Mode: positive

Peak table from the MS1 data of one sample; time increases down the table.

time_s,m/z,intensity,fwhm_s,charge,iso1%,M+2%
830,524.356,5.1e1,7,-,-,-
831,145.951,2.7e1,9,-,-,-
831,263.228,2.6e1,8,-,-,-
831,747.425,2.0e1,4,-,-,-
832,457.228,3.6e1,6,-,-,-
832,578.557,1.4e1,3,-,-,-
832,385.284,4.9e1,5,-,-,-
832,112.514,3.1e1,21,-,-,-
834,243.879,4.9e1,12,-,-,-
834,707.471,1.4e1,3,-,-,-
834,158.962,2.4e1,6,-,-,-
834,245.873,2.2e1,7,-,-,-
834,142.986,1.8e1,6,-,-,-
836,663.460,2.1e1,4,-,-,-
836,113.962,1.6e1,7,-,-,-
836,141.955,2.7e1,5,-,-,-
836,165.985,1.7e1,5,-,-,-
837,140.994,4.1e1,6,-,-,-
837,112.511,2.9e1,6,-,-,-
837,355.266,2.1e1,5,-,-,-
838,157.082,3.0e1,10,-,-,-
839,113.012,3.3e1,39,-,-,-
839,138.972,1.7e1,12,-,-,-
839,491.166,1.5e1,5,-,-,-
840,140.991,5.3e1,10,-,-,-
840,145.954,2.6e1,4,-,-,-
840,142.989,2.2e1,12,-,-,-
840,578.543,1.4e1,5,-,-,-
840,457.219,2.5e1,8,-,-,-
841,186.969,3.7e1,4,-,-,-
841,245.876,1.8e1,3,-,-,-
841,101.071,1.8e1,8,-,-,-
842,284.909,1.8e1,5,-,-,-
842,113.959,1.6e1,3,-,-,-
842,101.066,2.0e1,4,-,-,-
842,575.396,1.9e1,5,-,-,-
843,417.233,3.2e1,12,-,-,-
843,165.983,2.6e1,5,-,-,-
843,143.957,7.0e1,35,-,-,-
843,223.987,3.4e1,6,-,-,-
844,186.977,3.3e1,3,-,-,-
844,619.431,1.6e1,6,-,-,-
844,486.105,1.5e1,4,-,-,-
845,139.984,7.9e1,46,-,-,-
845,571.460,2.3e1,8,-,-,-
845,110.015,2.2e1,14,-,-,-
845,100.006,1.6e1,4,-,-,-
846,485.106,2.7e1,4,-,-,-
846,355.272,2.6e1,7,-,-,-
846,245.873,2.1e1,5,-,-,-
846,263.232,2.1e1,7,-,-,-
847,111.516,5.2e1,118,-,-,-
847,137.961,1.6e1,5,-,-,-
847,158.957,1.6e1,3,-,-,-
847,165.981,1.4e1,5,-,-,-
848,594.575,2.1e1,8,-,-,-
848,399.294,3.2e1,7,-,-,-
848,482.417,1.6e1,5,-,-,-
849,352.315,5.5e1,4,-,-,-
849,457.211,1.8e1,7,-,-,-
849,614.517,1.5e1,4,-,-,-
849,562.531,1.5e1,6,-,-,-
850,157.078,2.2e1,16,-,-,-
851,182.958,4.2e1,5,-,-,-
851,223.983,3.5e1,26,-,-,-
851,332.139,2.5e1,5,-,-,-
851,338.147,1.7e1,5,-,-,-
852,143.066,1.6e1,11,-,-,-
852,113.014,2.7e1,3,-,-,-
853,480.441,1.9e1,3,-,-,-
853,184.981,6.9e1,60,-,-,-
853,243.877,4.2e1,15,-,-,-
853,138.971,1.7e1,7,-,-,-
854,550.506,2.1e1,5,-,-,-
854,540.192,1.6e1,5,-,-,-
854,145.951,3.0e1,20,-,-,-
855,590.550,1.7e1,8,-,-,-
855,606.574,1.6e1,6,-,-,-
855,619.430,1.5e1,8,-,-,-
856,531.385,7.5e1,7,-,-,-
856,613.208,2.1e1,4,-,-,-
856,468.455,1.5e1,3,-,-,-
856,154.968,1.6e1,5,-,-,-
857,733.432,7.9e1,8,-,-,-
857,466.247,6.0e1,3,-,-,-
857,734.427,2.4e1,6,-,-,-
857,494.455,1.7e1,8,-,-,-
858,506.241,5.2e1,4,-,-,-
858,101.069,3.3e1,8,-,-,-
858,355.277,2.0e1,9,-,-,-
859,140.991,4.2e1,5,-,-,-
859,186.973,3.6e1,4,-,-,-
859,337.271,2.6e1,5,-,-,-
859,578.172,2.0e1,3,-,-,-
859,113.962,1.5e1,3,-,-,-
859,592.559,2.3e1,4,-,-,-
859,492.442,2.2e1,4,-,-,-
859,617.392,1.9e1,5,-,-,-
860,487.345,4.1e1,4,-,-,-
860,542.163,1.7e1,5,-,-,-
860,241.886,1.6e1,6,-,-,-
860,448.249,8.4e1,4,-,-,-
860,540.176,4.1e1,6,-,-,-
860,613.188,2.1e1,7,-,-,-
860,115.962,2.1e1,8,-,-,-
860,608.578,1.4e1,4,-,-,-
860,452.410,1.4e1,4,-,-,-
861,142.986,2.4e1,9,-,-,-
861,526.428,1.9e1,4,-,-,-
861,508.473,1.8e1,4,-,-,-
861,110.017,1.7e1,12,-,-,-
861,606.584,1.6e1,3,-,-,-
861,588.539,1.5e1,4,-,-,-
861,144.979,1.4e1,6,-,-,-
862,312.253,3.5e1,4,-,-,-
863,536.182,1.9e1,5,-,-,-
863,616.568,1.6e1,6,-,-,-
863,644.590,1.6e1,3,-,-,-
863,467.252,4.3e1,4,-,-,-
863,140.995,4.1e1,7,-,-,-
863,443.326,3.9e1,4,-,-,-
863,337.265,2.1e1,4,-,-,-
863,271.585,1.6e1,4,-,-,-
864,580.558,1.9e1,5,-,-,-
864,291.602,1.7e1,6,-,-,-
865,511.222,2.2e1,4,-,-,-
865,101.071,2.0e1,6,-,-,-
865,271.086,6.4e1,10,-,-,-
865,607.160,2.8e1,5,-,-,-
865,596.585,1.8e1,7,-,-,-
866,157.079,2.5e1,3,-,-,-
866,165.984,1.9e1,5,-,-,-
866,502.714,1.6e1,5,-,-,-
867,965.508,6.7e1,5,-,-,-
867,312.252,5.1e1,4,-,-,-
867,590.552,1.9e1,3,-,-,-
867,502.706,1.6e1,8,-,-,-
867,464.418,1.6e1,6,-,-,-
867,609.150,1.4e1,4,-,-,-
867,965.518,6.7e1,9,-,-,-
867,399.304,3.4e1,10,-,-,-
867,537.185,3.2e1,3,-,-,-
867,608.585,2.2e1,8,-,-,-
867,391.213,1.5e1,4,-,-,-
867,503.215,1.5e1,6,-,-,-
867,532.482,1.4e1,5,-,-,-
868,467.250,5.2e1,5,-,-,-
868,290.604,3.9e1,11,-,-,-
868,988.488,3.3e1,7,-,-,-
868,484.261,2.0e1,7,-,-,-
868,140.989,3.8e1,3,-,-,-
868,511.216,2.7e1,6,-,-,-
868,115.960,2.4e1,7,-,-,-
868,554.542,2.2e1,4,-,-,-
868,620.593,2.1e1,3,-,-,-
868,594.573,2.0e1,5,-,-,-
869,540.180,6.4e1,8,-,-,-
869,182.958,4.6e1,14,-,-,-
869,145.953,1.9e1,4,-,-,-
869,272.081,1.6e1,4,-,-,-
869,548.499,1.5e1,4,-,-,-
869,639.113,3.7e1,5,-,-,-
869,1021.424,3.6e1,12,-,-,-
869,538.527,2.4e1,5,-,-,-
869,538.174,2.1e1,4,-,-,-
869,482.444,2.0e1,4,-,-,-
869,110.017,1.5e1,4,-,-,-
869,378.331,1.4e1,3,-,-,-
870,290.599,3.8e1,7,-,-,-
870,578.186,3.6e1,4,-,-,-
870,1024.427,1.5e1,7,-,-,-
870,990.513,1.4e1,5,-,-,-
870,987.497,6.8e1,11,-,-,-
870,449.254,5.6e1,3,-,-,-
870,564.534,2.5e1,7,-,-,-
870,578.535,2.2e1,3,-,-,-
870,546.471,1.9e1,6,-,-,-
870,484.249,1.8e1,4,-,-,-
871,965.500,5.8e1,5,-,-,-
871,536.169,2.9e1,5,-,-,-
871,641.086,1.9e1,5,-,-,-
871,549.484,1.8e1,5,-,-,-
871,590.537,1.7e1,3,-,-,-
871,590.546,1.9e1,5,-,-,-
871,600.531,1.8e1,5,-,-,-
871,142.988,1.6e1,6,-,-,-
872,988.488,3.9e1,3,1,69,-
872,685.107,2.4e1,5,-,-,-
872,526.510,1.7e1,4,-,-,-
872,304.962,1.6e1,3,-,-,-
872,541.179,8.8e1,5,1,37,-
872,271.085,5.7e1,6,2,46,-
872,291.604,1.7e1,4,-,-,-
873,607.162,2.1e1,8,-,-,-
873,565.538,1.6e1,3,-,-,-
873,302.973,3.8e1,4,-,-,-
873,478.425,2.3e1,6,-,-,-
873,618.578,1.8e1,8,-,-,-
873,648.633,1.6e1,3,-,-,-
874,449.246,4.9e1,3,-,-,-
